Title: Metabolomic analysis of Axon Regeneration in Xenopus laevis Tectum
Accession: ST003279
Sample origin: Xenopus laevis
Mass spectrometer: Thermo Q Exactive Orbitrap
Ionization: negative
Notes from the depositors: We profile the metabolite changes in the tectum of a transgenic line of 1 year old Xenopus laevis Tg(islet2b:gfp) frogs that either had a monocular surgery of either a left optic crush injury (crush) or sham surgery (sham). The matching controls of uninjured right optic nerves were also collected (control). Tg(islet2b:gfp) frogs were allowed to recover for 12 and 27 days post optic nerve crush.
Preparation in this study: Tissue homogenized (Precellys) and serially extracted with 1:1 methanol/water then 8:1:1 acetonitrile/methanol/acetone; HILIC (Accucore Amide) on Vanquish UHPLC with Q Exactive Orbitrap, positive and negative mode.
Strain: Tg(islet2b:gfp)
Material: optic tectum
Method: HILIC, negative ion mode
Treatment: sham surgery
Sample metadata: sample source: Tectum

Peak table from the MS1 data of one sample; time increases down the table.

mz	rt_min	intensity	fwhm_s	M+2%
132.8669	6.83	1.3e4	5	-
128.9586	6.83	1.3e4	3	-
170.8701	6.83	1.2e4	9	-
172.8672	6.83	9.4e3	8	-
196.0723	6.83	8.2e3	8	-
258.9160	6.83	4.7e3	13	-
146.9377	6.83	3.1e3	7	-
248.8871	6.83	2.9e3	15	-
204.9438	6.83	2.7e3	15	-
182.8961	6.83	2.1e3	17	-
225.0615	6.83	1.9e3	14	-
186.9177	6.83	1.4e3	21	-
215.0325	6.87	4.5e3	8	-
127.0002	6.87	4.4e3	7	-
228.9027	6.87	4.2e3	7	-
189.9310	6.87	3.7e3	8	-
172.9406	6.87	3.5e3	8	-
160.9147	6.87	3.5e3	7	-
174.9554	6.87	3.5e3	8	-
230.8998	6.87	2.7e3	10	-
118.9297	6.87	2.6e3	20	-
254.9058	6.87	2.6e3	7	-
264.0605	6.87	2.4e3	7	-
119.9459	6.87	2.3e3	6	-
194.9882	6.87	1.7e3	22	-
114.9888	6.87	1.7e3	6	-
330.9640	6.87	1.6e3	15	-
308.9166	6.87	1.4e3	17	-
322.8935	6.87	1.4e3	7	-
248.9606	6.89	2.1e4	10	-
164.8354	6.89	2.0e4	9	-
208.0644	6.89	1.3e4	9	-
238.9316	6.89	1.1e4	7	-
316.9481	6.89	8.3e3	10	-
208.9343	6.89	5.0e3	7	-
157.0110	6.89	4.7e3	9	-
306.9194	6.89	4.5e3	8	-
113.9879	6.89	4.1e3	15	-
384.9358	6.89	3.6e3	12	-
136.8621	6.89	2.9e3	8	-
262.9764	6.89	2.5e3	7	-
242.9436	6.89	1.9e3	8	-
400.9097	6.89	1.8e3	17	-
146.9822	6.89	1.4e3	6	-
235.0834	6.89	1.4e3	14	-
789.5430	6.92	1.5e3	17	-
80.9736	6.96	1.9e4	3	-
82.9707	6.96	8.6e3	4	-
82.9528	6.96	3.6e3	5	-
162.8383	7.01	3.0e4	3	-
102.9556	7.01	3.0e4	6	-
92.0058	7.01	1.2e4	4	-
104.9527	7.01	8.9e3	5	-
94.9238	7.01	4.2e3	6	-
789.5591	7.01	1.5e3	6	-
196.9465	7.03	5.9e3	6	-
164.8354	7.04	2.3e4	4	-
208.0643	7.04	2.3e4	5	32
248.9606	7.04	2.1e4	5	-
132.8668	7.04	1.9e4	4	-
128.9585	7.04	1.9e4	5	-
170.9435	7.04	1.5e4	7	-
134.8639	7.04	1.4e4	4	-
190.9279	7.04	1.2e4	6	-
172.8672	7.04	1.0e4	5	-
316.9481	7.04	9.0e3	5	-
134.8651	7.04	8.0e3	5	-
174.9555	7.04	6.4e3	4	-
136.8621	7.04	6.2e3	5	-
127.0002	7.04	5.9e3	5	-
264.9346	7.04	5.2e3	6	-
158.8459	7.04	5.0e3	8	-
296.8905	7.04	4.3e3	8	-
137.0082	7.04	3.8e3	20	-
129.9748	7.04	3.8e3	6	-
126.8800	7.04	2.7e3	5	-
162.9117	7.04	2.5e3	7	-
119.9459	7.04	2.4e3	6	-
257.9192	7.04	2.3e3	5	-
166.8324	7.04	1.7e3	5	-
87.7308	7.06	1.4e3	58	-
87.7306	7.13	2.0e3	6	-
87.7281	7.15	1.4e3	26	-
102.9556	7.17	3.5e4	3	-
82.9707	7.17	3.0e4	6	-
208.0643	7.17	2.4e4	3	-
82.9529	7.17	1.7e4	7	-
92.0058	7.17	1.6e4	6	-
170.9435	7.17	1.6e4	4	-
128.9585	7.17	1.2e4	3	-
104.9527	7.17	1.1e4	6	-
92.9268	7.17	9.4e3	8	-
89.0232	7.17	9.2e3	8	-
238.9316	7.17	8.4e3	3	-
93.0067	7.17	8.4e3	5	-
210.0614	7.17	6.7e3	3	-
218.0933	7.17	5.3e3	10	-
196.9465	7.17	5.0e3	3	-
180.8990	7.17	4.6e3	10	-
158.9902	7.17	3.8e3	7	-
